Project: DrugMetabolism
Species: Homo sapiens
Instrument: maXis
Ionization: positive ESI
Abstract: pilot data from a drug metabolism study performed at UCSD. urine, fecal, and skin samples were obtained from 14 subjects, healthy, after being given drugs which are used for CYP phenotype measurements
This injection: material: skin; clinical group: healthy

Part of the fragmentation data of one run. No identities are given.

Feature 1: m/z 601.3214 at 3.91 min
strong (>30%): 598.3289 599.3268
medium (5-30%): 413.2181 583.3093 365.1329 397.2219 227.1271 117.0933 233.1794 261.1028 565.3027 153.0865 363.1741 415.2350 584.3083
weak (<5%): 337.0959 183.1071 241.1363 410.2097 395.1949 599.2354 172.1264

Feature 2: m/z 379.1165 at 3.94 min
strong (>30%): 379.1124
medium (5-30%): 377.2316 261.1090 245.0677 199.0650 223.0627 155.1069 345.2464 228.0987 211.1491 229.1255 347.2236 301.0569 279.1124 226.1083 119.0824 202.1036 225.1104 295.1879 313.1163 343.1263
weak (<5%): 173.1326

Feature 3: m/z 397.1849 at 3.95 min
strong (>30%): 397.1836
medium (5-30%): 395.2628 379.3083 202.8916 209.1215 245.1191 395.2238 196.0736 298.1556 139.0648 247.0762 337.1604 352.1342 386.1859 165.0837 372.2762 170.0583 174.1242 283.1418 85.0237 119.0809 172.1032

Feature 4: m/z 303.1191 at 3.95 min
strong (>30%): 303.1201
medium (5-30%): 301.1421 218.1203 286.2786 100.0925 211.2176 212.9879 225.0078 269.0213 270.1184 263.1429 237.1050 163.0733 229.1923 283.1912 197.0112 256.2640
weak (<5%): 96.0832 135.1142 188.0619 206.1245 152.0556

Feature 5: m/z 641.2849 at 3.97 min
strong (>30%): 641.2831
medium (5-30%): 639.3376 227.1241 453.1832 245.0703 471.1949 454.1885
weak (<5%): 227.0592 639.4104 398.1931 453.2367 125.0936 153.0891 623.3428 637.4211 251.0777 454.7202 625.3073 510.2890 621.3291 305.2203 465.2319

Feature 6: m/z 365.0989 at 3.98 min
strong (>30%): 365.1018
weak (<5%): 363.2125 180.9883 293.1034 242.9695 129.0520 171.1102 207.1717 143.0856 236.9867 223.0615 276.1857 301.1951 301.2269 313.0976 161.0855 205.1172 243.0589 244.0883 249.1439 327.1957 243.0872

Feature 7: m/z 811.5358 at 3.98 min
strong (>30%): 811.5359
medium (5-30%): 809.4498
weak (<5%): 611.3292 282.1986 547.2601 221.1003 476.2063 666.0349 561.5396 772.7264 255.1439 780.6199 532.2732 758.4787 169.0851 193.1199 366.1348 430.0783 593.5956 809.3756 314.1802 386.2104

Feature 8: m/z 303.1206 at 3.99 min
strong (>30%): 303.1187
medium (5-30%): 203.1450 205.1326 139.1107 99.0402 135.1128 137.0495 294.1398 292.1374 223.1010
weak (<5%): 239.9753 149.1270 295.1554 220.1039 278.0789 286.2729 287.2017 151.1054 254.9349 263.0768 283.1330 268.2549

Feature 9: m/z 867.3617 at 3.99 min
strong (>30%): 867.3619
medium (5-30%): 807.3452 808.3362 747.3283
weak (<5%): 538.9573 306.1992 265.1510 719.2013 559.3291 383.2543 415.6972 865.5081 445.2696 263.0714 562.3456 749.3336 864.5590 269.2648 425.2415 442.1666 524.8796 627.2789

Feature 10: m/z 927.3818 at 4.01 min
strong (>30%): 927.3810
medium (5-30%): 867.3636 868.3658
weak (<5%): 268.2630 807.3351 371.3283 808.3381 869.3690 425.2297 393.3065 365.2138 747.3240 247.1465 388.3552 387.3547 688.3085 748.3306 372.3340 507.2457 305.1867 923.5524 366.2200

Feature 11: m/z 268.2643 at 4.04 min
strong (>30%): 268.2627
medium (5-30%): 249.1818 113.0581 245.0562
weak (<5%): 173.1346 235.0140 237.1189 137.0520 127.1122 165.1308 200.9814 180.1438 223.1650 157.0845 147.1143 238.9970 243.1116 259.0905 266.1955 213.1621

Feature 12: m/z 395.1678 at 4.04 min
strong (>30%): 395.1684
medium (5-30%): 393.2256 393.2568 151.0679 219.1641 393.3009 268.2631 290.2451 141.1041 233.0984 190.1201 191.0999 213.1195 298.2663 377.1744 354.8401 155.0628 159.0788 233.1561 377.2741 210.1124 218.0224

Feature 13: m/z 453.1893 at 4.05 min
strong (>30%): 453.1874
medium (5-30%): 451.2575 183.1042
weak (<5%): 451.2205 313.0622 436.3386 450.2883 296.1635 144.0734 345.2516 372.0144 251.0146 256.0707 395.2497 97.0649 230.1225 343.2460 373.1486 174.1224 233.0739 290.1382 420.2375

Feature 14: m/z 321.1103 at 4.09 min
strong (>30%): 321.1109
medium (5-30%): 273.1258 319.1863
weak (<5%): 201.1515 135.0633 204.0903 247.1511 319.0895 146.0899 233.0658 93.0673 113.0912 229.1914 286.1197 197.1015 222.1448 223.0890 249.0688 261.0479 301.2054 306.6710 203.0321

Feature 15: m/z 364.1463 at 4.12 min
strong (>30%): 341.1347 190.9547 249.1099 124.0857 214.9606 240.2140 171.1019 305.1085 337.8261 209.1037 359.1371 361.2225 342.1402
medium (5-30%): 211.9290 248.1380 113.9554 143.0947 323.1238 349.2164 243.0963 114.9585 154.9307

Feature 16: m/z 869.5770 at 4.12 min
strong (>30%): 869.5815
medium (5-30%): 599.2598 311.1292 600.2671 607.2644 181.1074 357.2118 811.3604 347.1926 412.1467 417.1946 554.6031 865.5075 415.2271
weak (<5%): 539.2355 867.4831 278.1721 268.0724 397.1813 451.2506 693.4387 340.1768

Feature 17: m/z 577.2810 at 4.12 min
strong (>30%): 311.1257
medium (5-30%): 575.3262 365.1310 338.1073 574.3147 261.1094 312.1299 183.1368 313.1501 387.2512 510.6555 227.1286 292.1945 539.3138 193.1162 337.1004
weak (<5%): 539.3593 273.1876 281.1421 190.1107 289.1809 492.2648

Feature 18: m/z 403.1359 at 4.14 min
strong (>30%): 149.0573
medium (5-30%): 150.0643 211.9298 330.7753 401.2485 229.9402 259.1360 300.1631 337.1055 149.0323 157.0110 389.0417 401.1934 85.0257 213.1501 300.1433 140.0035 241.1238 386.2594 248.1333 380.1083 382.1566

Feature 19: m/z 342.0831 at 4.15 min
strong (>30%): 149.0576 105.0298 283.0262
medium (5-30%): 265.0145 238.9997 342.0841 150.0608 284.0271 281.0323 106.0338 212.9849 285.0275 182.9721 163.0739 267.0146
weak (<5%): 340.1138 194.9711 220.9889 240.0022 200.9857 226.9827 263.0220

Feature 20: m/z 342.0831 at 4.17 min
strong (>30%): 149.0573 105.0300 283.0267
medium (5-30%): 265.0148 342.0823 239.0004 284.0272 285.0271 150.0602 106.0331 340.1141 281.0314 267.0181 163.0723 212.9826
weak (<5%): 200.9834 182.9732 194.9722 220.9880 266.0115

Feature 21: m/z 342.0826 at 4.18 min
strong (>30%): 149.0573 105.0295 283.0260
medium (5-30%): 342.0835 265.0141 239.0002 150.0621 285.0290 284.0296 340.1137 281.0314 212.9840
weak (<5%): 106.0347 267.0163 163.0735 182.9716 220.9895 287.0235 196.9500 200.9833

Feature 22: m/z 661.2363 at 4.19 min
strong (>30%): 661.2365
medium (5-30%): 337.1063 353.1380
weak (<5%): 371.0767 365.1342 196.9427 659.3780 347.2185 338.1141 227.1186 389.0896 351.1750 199.1086 317.1724 349.1990 389.1899 659.3258 178.9266 345.1991 347.1338 97.0985 195.1398

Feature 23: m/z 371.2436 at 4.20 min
strong (>30%): 371.2445
medium (5-30%): 189.1100 149.0562 125.0944 171.0990 109.0971 268.2610 227.1236
weak (<5%): 293.2297 285.1635 133.0870 355.1855 237.1393 269.2722 207.1328 319.1207 224.1318 367.8867 369.2666 281.2246 205.1916 362.1504

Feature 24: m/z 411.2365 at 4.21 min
strong (>30%): 411.2366
medium (5-30%): 409.2007 353.1396 409.1596 367.1629 313.1640 322.1117 95.0468 108.0825 185.9727 151.0752 287.9549 371.0742 395.3044 123.0805 300.1115 409.3168 165.1269 181.0764 265.0464 374.1722 282.0959

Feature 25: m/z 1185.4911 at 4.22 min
strong (>30%): 1185.4918
weak (<5%): 1125.4779 1065.4504 1126.4707 1066.4498 945.4097 705.3238 1005.4282 181.0977 1006.4281 1007.4435 744.3597 885.3804 563.3012 826.3801 165.0671 1127.5006 1128.4753 946.4250 205.0957 825.3717 709.3235

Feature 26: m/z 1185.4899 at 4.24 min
strong (>30%): 1185.4934
medium (5-30%): 1125.4738
weak (<5%): 945.4071 1065.4523 1005.4363 1127.4847 885.3777 1126.4692 1126.5281 1182.5405 765.3376 1067.4636 829.4044 237.1284 563.3239 886.3836 1066.4465 825.3767 503.2789 1127.5946 1138.2499 826.3981

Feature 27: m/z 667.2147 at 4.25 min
strong (>30%): 337.1049
medium (5-30%): 338.1087 353.0979 339.2521
weak (<5%): 233.0766 339.1067 354.1006

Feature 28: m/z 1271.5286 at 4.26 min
strong (>30%): 1271.5271
medium (5-30%): 1211.5090
weak (<5%): 1151.4771 1212.5011 1091.4514 1213.4999 1031.4545 1152.4723 589.3101 1032.4451 911.4110 709.3541 971.4341 1267.5959 769.3773 1153.4905 1214.5726 851.3773 644.2545 650.3492 781.4402 1092.4636

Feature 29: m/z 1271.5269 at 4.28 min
strong (>30%): 1271.5295
medium (5-30%): 1211.4991
weak (<5%): 1212.5087 1152.4874 1151.4908 1091.4712 1213.5170 1092.4664 971.4352 649.3434 1153.4841 1032.4449 247.1380 1269.5026 1267.5885 1031.4504 1206.4487 341.1941 531.4160 927.7534

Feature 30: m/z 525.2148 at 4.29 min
strong (>30%): 525.2098
medium (5-30%): 305.0984 410.1283 261.1142
weak (<5%): 523.3300 175.1470 306.1302 262.9930 181.0770 155.1065 211.1753 249.1508 507.3729 409.1310 473.3605 135.1118 522.2984 338.1071 455.3177 227.2031 379.1428 471.3504

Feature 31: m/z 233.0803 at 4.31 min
strong (>30%): 233.0780
medium (5-30%): 186.0844 121.0979
weak (<5%): 189.1610 188.0905 218.0698 102.9433 197.0132 215.0112 105.0214 207.0513 231.2137 149.9324 231.1467

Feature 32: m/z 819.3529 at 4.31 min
strong (>30%): 819.3525
medium (5-30%): 759.3272 817.4641 183.1114 552.3243 505.3199 794.9720 815.5095 133.0910 519.2507 699.9222 817.5013 395.2765 401.1988 399.2162 364.2067 463.8253 700.3006
weak (<5%): 582.3303 806.5336 457.2688 459.2215

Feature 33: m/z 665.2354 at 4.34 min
strong (>30%): 351.1195 337.1042
medium (5-30%): 352.1235 338.1078
weak (<5%): 663.4117 339.1096 335.1227 663.3726

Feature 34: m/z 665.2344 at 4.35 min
strong (>30%): 351.1190 337.1048
medium (5-30%): 338.1064 352.1217 663.4234 353.1284
weak (<5%): 335.1231 278.1404 663.2805 339.1182

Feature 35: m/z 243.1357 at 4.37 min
strong (>30%): 243.1393
medium (5-30%): 178.9770 149.1079 206.1625 169.1028 142.0550 225.1828 182.9955

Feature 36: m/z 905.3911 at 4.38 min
strong (>30%): 905.3891
medium (5-30%): 845.3700 903.5786 291.1172
weak (<5%): 633.2531 667.7828 365.2002 547.2950 309.8417 407.0621 445.3352 595.2869 785.3514 824.5312 385.1932 427.0559 505.2551 566.3134 625.2805 469.2089 846.4012 494.2691

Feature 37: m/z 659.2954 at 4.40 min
strong (>30%): 345.1807
medium (5-30%): 346.1857 337.1042
weak (<5%): 657.3239 657.3549 335.2444

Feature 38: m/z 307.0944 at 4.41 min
strong (>30%): 307.0973 163.0719 305.1614
medium (5-30%): 164.0749 173.1255 283.0237 295.1805 172.1245 182.0115 305.2121 224.1201 247.0887 291.1544 160.9529

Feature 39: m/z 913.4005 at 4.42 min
strong (>30%): 913.4050
medium (5-30%): 415.2148 355.1943 853.3713 520.3404 911.5391 537.2503 756.4321
weak (<5%): 404.8860 250.1728 876.5328 891.4892 911.0483 423.2521 525.0594 568.2742 323.2220 508.1724 435.2283 597.1024 610.2487 675.7908

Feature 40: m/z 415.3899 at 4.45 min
strong (>30%): 296.2939 415.3914
medium (5-30%): 297.2957 267.0860
weak (<5%): 120.0972 413.2972 255.1227 413.2428 295.1768 353.2592 382.2613 149.0570 239.2638 177.0412 239.0892 185.0231 253.1417 397.2887 316.1674 294.1668 360.2087 149.0915

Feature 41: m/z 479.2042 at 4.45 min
strong (>30%): 479.2039
medium (5-30%): 477.2982 288.0310 353.1853 461.3122 389.1918 149.0574 209.0438 265.1402 299.1706 394.0887 477.2422
weak (<5%): 267.0324 476.2849 151.1074 245.0726 402.2712 336.2306 428.1762 262.1202 318.0332 336.1862

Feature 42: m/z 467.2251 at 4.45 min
strong (>30%): 467.2256
medium (5-30%): 261.0271 465.3097 407.1920 163.0754 223.1300 207.0501 252.1336 276.1206 209.0926 353.0753 411.1635 329.1555 384.1858 451.2187 291.0986 288.1361 438.2603 181.1224 240.2239 308.2208 99.0780

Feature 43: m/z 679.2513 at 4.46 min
strong (>30%): 337.1047 365.1364
medium (5-30%): 338.1070 366.1406 676.3983 676.9071
weak (<5%): 677.4109 337.1977 339.1062

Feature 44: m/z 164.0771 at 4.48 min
strong (>30%): 105.0293 164.0760
medium (5-30%): 106.0329
weak (<5%): 91.0518

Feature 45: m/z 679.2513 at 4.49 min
strong (>30%): 337.1049 365.1378
medium (5-30%): 338.1073 366.1404 676.9009 676.3994
weak (<5%): 339.1104 146.0917 677.3834 177.1110 163.0748 243.1488 89.0556

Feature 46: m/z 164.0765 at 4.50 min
strong (>30%): 105.0287 164.0804
medium (5-30%): 95.0500 124.0829 149.9813 145.0553 77.0293 81.0255

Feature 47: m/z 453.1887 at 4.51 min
strong (>30%): 453.1890
weak (<5%): 155.0675 450.7552 451.3039 317.2069 163.1298 435.2998 295.0619 89.0556 185.0744 450.2812 273.1991 195.0936 145.1089 303.0582 411.7166 436.3222 451.1891 385.2226 164.1268 245.1908 165.0909

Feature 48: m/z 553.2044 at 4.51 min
strong (>30%): 553.2042
medium (5-30%): 551.5687 551.3167 333.0916 551.6591 149.0579
weak (<5%): 550.3198 291.2278 550.5843 89.0583 550.0554 177.1138 133.0821 550.8214 550.9846 193.0833 293.2113 481.2595 121.0631 270.1521 544.5525 85.0970

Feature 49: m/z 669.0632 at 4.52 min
strong (>30%): 669.0577
medium (5-30%): 667.4020 667.0633 133.0831 89.0549 166.0883 177.1114 666.7151
weak (<5%): 188.1011 291.2293 333.2170 311.2039 355.2292 451.2333 102.0622 232.1289 210.1134 221.1352 661.7341 146.0938 265.1674 190.1223

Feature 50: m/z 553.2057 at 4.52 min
strong (>30%): 553.2052
medium (5-30%): 551.3217 551.6562
weak (<5%): 333.0932 551.5638 431.1668 133.0846 388.3070 550.3412 549.6511 550.3152 127.1442 245.1372 89.0537 432.1669 124.0776 207.1355 355.1787 550.5688 544.3010 550.3879 166.0917

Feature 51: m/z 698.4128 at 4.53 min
strong (>30%): 698.4109
medium (5-30%): 696.4197 696.7563 696.0651 399.1798
weak (<5%): 133.0863 695.4332 163.0736 144.0750 177.1119 400.1860 696.3416 89.0546 355.2295 495.2577 166.0887 276.1582 85.0968 365.1318 695.3155 353.1750 188.1039

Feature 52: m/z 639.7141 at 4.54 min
strong (>30%): 639.7081
medium (5-30%): 637.3701 637.7084 133.0832 177.1101 638.0463 89.0563 166.0894
weak (<5%): 188.1019 163.0738 636.4310 247.2072 124.0793 232.1300 210.1157 451.2361 254.1435 155.0972 333.2172 311.2056 632.0461 637.4402

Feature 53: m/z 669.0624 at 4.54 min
strong (>30%): 669.0606
medium (5-30%): 667.0612 667.3995 666.7133 133.0824 89.0548 144.0738 221.1384
weak (<5%): 210.1105 177.1111 291.2342 276.1521 166.0887 188.1008 365.1365 289.1914 666.9277 327.2519 451.2243 232.1302 362.1320 175.0955

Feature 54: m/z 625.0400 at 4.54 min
strong (>30%): 622.0288
medium (5-30%): 625.0328 623.0323
weak (<5%): 622.6904 133.0837 540.0061 89.0550 623.3663 177.1103

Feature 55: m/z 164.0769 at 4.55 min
strong (>30%): 105.0300 164.0770
medium (5-30%): 106.0332

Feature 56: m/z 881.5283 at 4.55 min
strong (>30%): 881.5259
medium (5-30%): 879.0347 879.5425
weak (<5%): 878.5139 133.0836 177.1103 291.2306 89.0551 221.1379 175.0942 265.1660 188.1003 848.5187 247.2054 131.0664 838.4645 292.2386 849.5216 127.1449 199.1231 232.1309 134.0857

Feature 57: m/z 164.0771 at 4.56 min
strong (>30%): 105.0297 164.0766
medium (5-30%): 106.0332

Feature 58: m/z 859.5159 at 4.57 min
strong (>30%): 859.5126
medium (5-30%): 857.0322 857.5323
weak (<5%): 856.5054 133.0827 177.1111 291.2297 827.0156 87.0398 89.0557 826.4957 247.2069 166.0876 221.1380 165.0898 311.2041 495.2585 121.0611 210.1157 816.4597 146.0911 451.2303

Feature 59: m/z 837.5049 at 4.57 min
strong (>30%): 837.4991
medium (5-30%): 835.0156 835.5206
weak (<5%): 834.4903 133.0837 177.1115 291.2334 221.1376 89.0547 247.2054 131.0676 804.9907 155.0972 265.1622 210.1152 199.1249 175.0968 826.5103 353.2165 451.2284 292.2317 333.2134

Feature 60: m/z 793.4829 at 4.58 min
strong (>30%): 793.4733
medium (5-30%): 790.9877 791.4960 133.0839 177.1098 790.4657
weak (<5%): 221.1373 89.0549 291.2316 265.1649 243.1535 131.0665 199.1247 87.0397 247.2072 155.0969 175.0943 335.2563 292.2341 178.1165 121.0604 188.1024

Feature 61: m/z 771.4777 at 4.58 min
strong (>30%): 133.0835 768.9750 177.1108 769.4777 768.4510 291.2315 89.0553 221.1392
medium (5-30%): 265.1660 243.1528 247.2047 87.0395 155.0973 199.1240 131.0674 175.0948 165.0901 309.1913 335.2583 292.2373 121.0617 287.1770

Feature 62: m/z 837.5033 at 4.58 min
strong (>30%): 837.5007
medium (5-30%): 835.5193 835.0200 133.0832 177.1112 834.4862
weak (<5%): 89.0556 291.2324 805.0131 265.1668 175.0959 221.1404 804.5048 87.0381 199.1229 247.2074 155.0959 805.5018 131.0666 309.1916 117.0871 144.0745

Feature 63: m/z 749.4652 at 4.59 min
strong (>30%): 746.9644 133.0833 177.1109 747.4667 221.1383 746.4382 291.2327 89.0554 243.1507 265.1642
medium (5-30%): 199.1243 155.0975 247.2058 87.0398 175.0953 131.0677 124.0779 335.2577 165.0887 738.4537 287.1792 309.1909
